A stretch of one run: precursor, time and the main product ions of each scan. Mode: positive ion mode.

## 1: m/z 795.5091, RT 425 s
795.5078	100
792.4692	9
307.2618	7
793.4825	4
158.9647	3
792.1389	3
226.9511	2
793.9916	2

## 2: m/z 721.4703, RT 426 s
721.4719	100
719.4889	2
307.2533	1
226.9510	1
702.4096	1
718.4763	1

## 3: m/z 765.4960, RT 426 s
765.4977	100
226.9482	2
763.4456	1
763.5290	1
478.8193	1
307.2696	1

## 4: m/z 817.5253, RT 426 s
817.5267	100
751.4728	3
226.9483	3
307.2608	2
815.5015	2
330.9170	2
227.2020	2
797.1271	2

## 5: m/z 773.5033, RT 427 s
773.5021	100
226.9493	4
227.2018	3
771.4756	2
707.4523	2
158.9620	2
228.1971	1
771.9518	1

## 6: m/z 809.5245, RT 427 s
809.5236	100
807.4827	29
807.1434	20
806.8171	11
307.2613	11
226.9503	9
128.9553	7
200.9503	7
133.0855	5

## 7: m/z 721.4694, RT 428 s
721.4702	100
719.4363	4
719.4949	2
128.9535	1
307.2644	1
719.7469	1
216.9202	1
308.2615	1

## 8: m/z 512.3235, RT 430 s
512.3248	100
287.0620	6
227.2008	6
159.1127	3

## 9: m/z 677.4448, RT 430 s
677.4468	100
675.4022	10
307.2650	8
200.9519	7
226.9518	4
481.2660	4
570.3060	3
675.8896	3
336.9273	2
339.1846	2
674.4204	2

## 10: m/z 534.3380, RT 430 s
531.3508	100
534.3366	41
532.3582	33
468.2945	9
89.0599	4
532.2615	4

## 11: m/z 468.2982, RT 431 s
468.2978	100
133.0876	4
81.0712	3
465.2887	3
466.2766	3
89.0615	2
161.1354	2

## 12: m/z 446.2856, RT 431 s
446.2837	100
443.2976	10
443.3375	3
194.9351	3
444.2990	3

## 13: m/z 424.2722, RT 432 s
424.2718	100
324.3271	12
421.7682	9

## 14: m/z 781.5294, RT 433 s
781.5293	100
738.4388	1
90.9775	1
200.9523	1

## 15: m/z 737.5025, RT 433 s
737.5031	100

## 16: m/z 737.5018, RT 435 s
737.5016	100
694.0746	5
694.7333	5
694.4105	2
307.2652	2
303.2305	2
226.9520	2
734.4180	2
605.4131	2
133.0873	2
705.9213	1
735.4861	1

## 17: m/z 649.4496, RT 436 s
649.4523	100
612.3740	5
612.8748	4
200.9532	4
647.4531	4
647.8702	4
646.3764	4
226.9523	3
627.7104	3
140.0660	3
307.2632	3

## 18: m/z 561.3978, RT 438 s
561.3985	100
128.9539	7
524.3178	5
248.9139	5
559.8339	5

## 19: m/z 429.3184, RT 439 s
429.3182	100
311.2935	27
312.2979	7
226.9516	6
90.9769	6
158.9653	5

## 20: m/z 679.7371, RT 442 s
677.4446	100
679.7341	23
200.9498	9
635.7024	3
676.3998	3
226.9461	3
655.0413	3
283.2614	3
635.3788	2
657.3912	2
655.3876	2

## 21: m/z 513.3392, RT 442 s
513.3401	100
287.0666	12
349.0260	6
128.9543	5

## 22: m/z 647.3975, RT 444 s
647.4009	100
645.4177	43
625.3712	19
625.7079	17
307.2636	9
626.0444	6
626.3756	5
133.0860	4
644.0121	4
643.8888	3
626.7039	3
627.0460	2
128.9596	2
644.4006	2
308.2635	2
325.2809	2
305.2450	2
283.2614	2

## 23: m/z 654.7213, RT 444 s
654.7186	100
611.0214	9
307.2646	7
636.0408	6
133.0841	6
610.7034	6
308.2648	5
227.1991	5
401.7513	4
90.9798	4
89.0621	4
651.3831	4
226.9507	4
216.9216	3
123.1164	3
621.8897	3

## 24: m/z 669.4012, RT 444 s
669.3979	100
625.3696	11
625.7047	9
307.2642	8
200.9503	6
626.3685	5
667.4014	5
626.0493	3
158.9649	3
89.0590	3
650.0468	3
657.3823	3

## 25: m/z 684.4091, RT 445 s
684.4072	100
640.0455	21
640.3801	17
640.7144	11
227.2009	8
216.9276	5
226.9496	4
681.4058	4
664.7236	3
163.1459	3
682.4260	3
641.0391	3
481.2624	3
283.2597	3
665.0546	2
140.0705	2
158.9643	2
662.0537	2

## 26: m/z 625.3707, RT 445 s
622.0291	100
623.0322	25
540.0067	14
625.3708	10
477.9900	5
558.0160	4
475.9940	3
393.9703	3
455.9887	3
415.9726	2
541.0060	2
413.9762	2
351.9633	2
331.9541	2
289.9422	2

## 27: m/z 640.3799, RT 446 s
640.3791	100
596.3512	7
596.0208	6
307.2653	3
596.6860	3
227.2018	3
625.3660	2
133.0869	2
128.9519	2
597.0267	2
570.3203	1
95.0875	1
638.0447	1
89.0610	1
601.9980	1

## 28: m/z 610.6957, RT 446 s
610.6946	100
200.9530	6
307.2634	5
607.8839	3
566.6663	3
608.3865	3
567.3451	2
566.9965	2
90.9782	2
569.3156	2
577.3643	2
607.3718	2
481.2621	2
308.2714	1
226.9504	1
609.0364	1
608.6839	1
109.1017	1

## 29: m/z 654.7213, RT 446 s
654.7214	100
611.0259	18
610.6954	12
611.3615	10
307.2686	5
611.6953	4
190.9213	3
640.0463	2
624.8808	2
651.4083	2
624.3756	2
569.3090	2
216.9241	2
89.0598	2
393.2111	2
545.6323	1

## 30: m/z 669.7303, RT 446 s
669.7302	100
625.7023	39
625.3721	38
626.0357	24
200.9504	9
626.3606	6
133.0883	5
307.2661	4
610.6989	4
216.9207	4
601.6910	4
611.0296	4
667.4176	3
158.9641	3
602.3773	3
640.3915	3
611.3683	3
226.9516	3

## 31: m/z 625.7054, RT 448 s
622.0291	100
623.0320	92
625.7047	48
540.0062	21
624.0347	18
477.9907	9
541.0129	8
581.3440	7
393.9705	7
475.9918	7
581.6781	6
558.0153	5
413.9813	4
415.9731	4
455.9878	3
559.0176	3
351.9600	3
331.9575	3

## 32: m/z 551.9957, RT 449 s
551.9926	100
548.8286	6
549.3304	4
133.0858	3
307.2632	2
514.8118	2
549.8308	2
481.2654	2
437.2423	2
287.1438	1

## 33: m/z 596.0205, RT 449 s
596.0189	100
551.9915	19
552.3303	11
200.9542	7
552.6658	5
558.8426	3
307.2596	3
87.0441	3
525.2874	2

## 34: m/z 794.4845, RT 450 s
794.4811	100
307.2634	5
728.4426	2
728.9434	2
133.0845	2
308.2666	1
729.4437	1
177.1133	1
791.5051	1
89.0604	1

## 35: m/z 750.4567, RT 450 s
750.4543	100
307.2632	4
133.0859	2
89.0608	1
308.2672	1
684.9213	1
684.4226	1
226.9530	1
685.4183	1
747.4477	1
747.4824	1
748.4627	1
95.0864	1
216.9261	1
724.7648	1

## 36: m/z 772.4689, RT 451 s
772.4682	100
307.2629	5
706.9286	2
706.4269	2
133.0852	2
707.4336	1
308.2647	1
226.9507	1
768.8029	1
309.2729	1
769.1219	1

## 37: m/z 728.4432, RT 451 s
728.4420	100
307.2629	5
133.0873	1
308.2668	1
662.4003	1
89.0600	1
684.0723	1

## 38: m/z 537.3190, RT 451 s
537.3191	100
433.2288	5
305.2494	5
158.9631	4
307.2650	4
200.9533	4
461.2579	3
89.0594	3
535.3305	3
133.0840	3
216.9224	3
184.1066	3
285.1267	3

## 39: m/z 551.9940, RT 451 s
551.9957	100
514.8125	13
519.3314	12
549.9860	6

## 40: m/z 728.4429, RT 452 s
728.4421	100
307.2633	4
662.9016	2
662.4044	2
133.0859	1
709.4239	1
663.3968	1
308.2697	1
89.0602	1
226.9528	1
725.4257	1

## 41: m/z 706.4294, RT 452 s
706.4289	100
307.2632	5
133.0856	2
226.9489	1
640.3760	1
89.0613	1
644.0130	1

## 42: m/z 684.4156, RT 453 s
684.4152	100
307.2634	4
308.2632	2
133.0865	2
640.3767	2
640.0446	1
681.4033	1
640.7092	1
665.7306	1
218.9209	1
309.2733	1
109.1003	1
227.2009	1
89.0605	1
507.2747	1
177.1122	1

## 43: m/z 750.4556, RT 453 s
750.4541	100
684.4125	6
307.2632	5
684.9208	3
507.2672	2
685.4175	2
226.9490	1
133.0844	1
89.0582	1
128.9553	1
216.9227	1
725.0991	1
308.2668	1
747.4874	1
747.9518	1
725.4351	1
748.4558	1
710.0791	1

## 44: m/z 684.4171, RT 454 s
684.4149	100
255.2314	18
307.2630	4
618.3785	3
256.2345	2
133.0849	2
89.0602	2
507.2662	1
648.8804	1
640.0439	1
226.9500	1
648.3817	1
283.2610	1
680.7323	1
309.2746	1
682.4194	1
308.2648	1

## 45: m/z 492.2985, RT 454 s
492.2968	100
153.1248	7
158.9626	6
265.0827	5
305.2469	5
220.9343	4
155.0689	4
417.2217	4

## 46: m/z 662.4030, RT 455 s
662.4025	100
307.2624	4
596.3576	3
659.4302	2
226.9521	1
177.1129	1
89.0595	1
81.0707	1
625.3773	1
216.9184	1

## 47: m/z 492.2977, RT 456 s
492.2991	100
265.0840	11
287.1439	5
132.1020	4
158.9636	4

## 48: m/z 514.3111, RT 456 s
514.3102	100
128.9533	7
95.0849	3
307.2628	3
511.8010	3
287.0661	3
411.7003	2
507.2777	2
305.2504	2

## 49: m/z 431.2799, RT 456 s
431.2790	100
90.9761	26
158.9652	24
226.9507	22
429.2193	12
311.2950	10

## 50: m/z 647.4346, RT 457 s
647.4346	100
645.4047	6
645.8916	6
644.4456	3
580.8397	3
644.0134	3
602.6962	2
305.2457	2
200.9541	2
645.0422	2
95.0883	2
644.3718	2

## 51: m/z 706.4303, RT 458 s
706.4279	100
307.2623	5
226.9500	2
703.4492	1
644.0066	1
133.0867	1
640.8975	1
308.2733	1
640.3857	1
685.4181	1
309.2744	1
200.9532	1
89.0604	1
177.1138	1
662.3920	1
137.1353	1
661.4018	1
81.0712	1

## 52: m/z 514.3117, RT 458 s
511.3606	100
512.3638	46
514.3098	46
287.1445	2
287.0654	2
124.9380	2
217.0983	1
256.2349	1
419.2286	1

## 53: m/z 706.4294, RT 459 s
706.4283	100
640.3860	4
644.0125	3
200.9506	3
226.9534	2
307.2597	2
703.4525	2
158.9639	2
504.8549	2
640.8831	2
685.0800	1
232.9081	1
90.9774	1
128.9544	1
669.4199	1
684.7424	1

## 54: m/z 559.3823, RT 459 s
559.3801	100
556.3881	9
216.9235	8
556.6630	8
283.2682	7
128.9548	7
90.9757	6
158.9644	5
557.0097	4
201.1089	4
305.2485	4

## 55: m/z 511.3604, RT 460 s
511.3606	100
287.0663	5
128.9564	5
99.0457	3
287.1466	3
255.2303	2
283.2618	2
509.3085	2
349.0176	2

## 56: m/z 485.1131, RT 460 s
485.1120	100
265.0825	4
90.9777	3

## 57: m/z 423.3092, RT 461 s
423.3084	100
158.9625	8
90.9772	7

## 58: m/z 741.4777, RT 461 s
741.4762	100
738.4543	22
738.9586	18
739.4601	8
739.9615	4
200.9532	2
216.9218	1
226.9510	1
535.2609	1
283.2643	1
706.4347	1
133.0856	1
463.2530	1
329.2488	1
699.7452	1
158.9636	1
281.2542	1

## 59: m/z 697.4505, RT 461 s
697.4506	100
694.4277	10
694.9304	8
695.4337	4
662.4052	2
662.8998	1
695.9371	1
226.9520	1
491.2442	1
283.2679	1
199.0936	1
156.0752	1
158.9668	1
133.0847	1
309.2820	1

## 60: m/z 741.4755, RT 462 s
741.4756	100
738.4553	33
738.9578	23
739.4578	13
739.9580	4
281.2453	2
283.2646	2
226.9496	2
133.0865	1
336.9316	1
158.9638	1
216.9215	1
200.9469	1
713.4396	1
670.4052	1
738.7656	1
672.4095	1
481.2689	1

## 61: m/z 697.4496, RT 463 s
697.4506	100
694.4283	25
694.9288	18
695.4305	10
226.9511	2
695.9319	2
283.2629	2
133.0845	2
656.0567	2
281.2488	2
218.9204	1
491.2552	1
655.3928	1
89.0578	1
626.3771	1
655.7277	1
200.9515	1
611.3791	1

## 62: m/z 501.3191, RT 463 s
501.3181	100
226.9516	11
90.9764	9
158.9624	7

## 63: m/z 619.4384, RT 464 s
619.4388	100
540.0052	20
477.9898	7
558.0166	6
393.9689	4
475.9924	4
415.9743	3
455.9860	3
413.9786	2
331.9537	2
597.0212	1
351.9626	1
353.9582	1
541.0095	1
289.9420	1
457.9822	1
395.9619	1
596.6881	1

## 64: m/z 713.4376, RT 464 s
713.4378	100
283.2621	2
307.2637	2
200.9576	1
519.2536	1
711.4272	1
710.4374	1
128.9545	1
710.9260	1
310.9274	1
281.2443	1
95.0857	1

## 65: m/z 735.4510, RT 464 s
735.4505	100
669.4104	17
670.4113	15
669.9150	14
200.9526	11
733.4410	5
90.9776	4
158.9644	4
326.8975	4
226.9486	4
283.2655	3
307.2645	3
352.9045	3
733.9394	3
228.2012	3

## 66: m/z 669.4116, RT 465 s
669.4102	100
307.2623	3
626.0389	1
667.4009	1
200.9525	1

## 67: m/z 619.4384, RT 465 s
619.4397	100
540.0072	57
477.9886	22
558.0178	17
475.9962	12
393.9697	11
455.9858	10
596.6918	8
415.9726	8
413.9763	7
597.0243	5
331.9542	4
289.9439	4
125.9915	4
353.9582	4
541.0059	4
457.9828	4
351.9602	3

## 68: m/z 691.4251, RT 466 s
691.4247	100
625.8881	5
625.3914	3
226.9513	2
158.9637	2
626.3813	2
307.2684	2
283.2641	2
216.9199	1
688.4279	1
551.3092	1
264.9276	1
689.9208	1

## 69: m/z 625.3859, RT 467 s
625.3850	100
622.0293	79
623.0319	19
540.0060	11
477.9910	4
558.0162	4
475.9960	3
393.9712	3
541.0096	2
455.9880	2
413.9780	2
415.9723	2
331.9556	1
307.2638	1
351.9605	1
125.9913	1
289.9431	1
457.9842	1

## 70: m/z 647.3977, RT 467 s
647.3979	100
307.2650	1
581.3591	1
581.8594	1
507.2776	1
133.0872	1

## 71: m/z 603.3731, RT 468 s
603.3720	100
307.2620	1

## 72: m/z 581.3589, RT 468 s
581.3585	100
307.2627	2

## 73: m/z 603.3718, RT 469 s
603.3713	100
307.2615	1

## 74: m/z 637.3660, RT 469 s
603.3724	100
603.8741	88
604.3781	31
226.9508	14
604.8894	10
158.9641	10
537.3265	7
634.4576	7
537.8387	5
559.3429	5
605.3757	4

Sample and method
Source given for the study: Marine Sediment
MS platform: impact
Run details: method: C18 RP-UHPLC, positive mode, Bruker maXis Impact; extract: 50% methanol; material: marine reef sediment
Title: SEED Sediment Samples Dec 2018
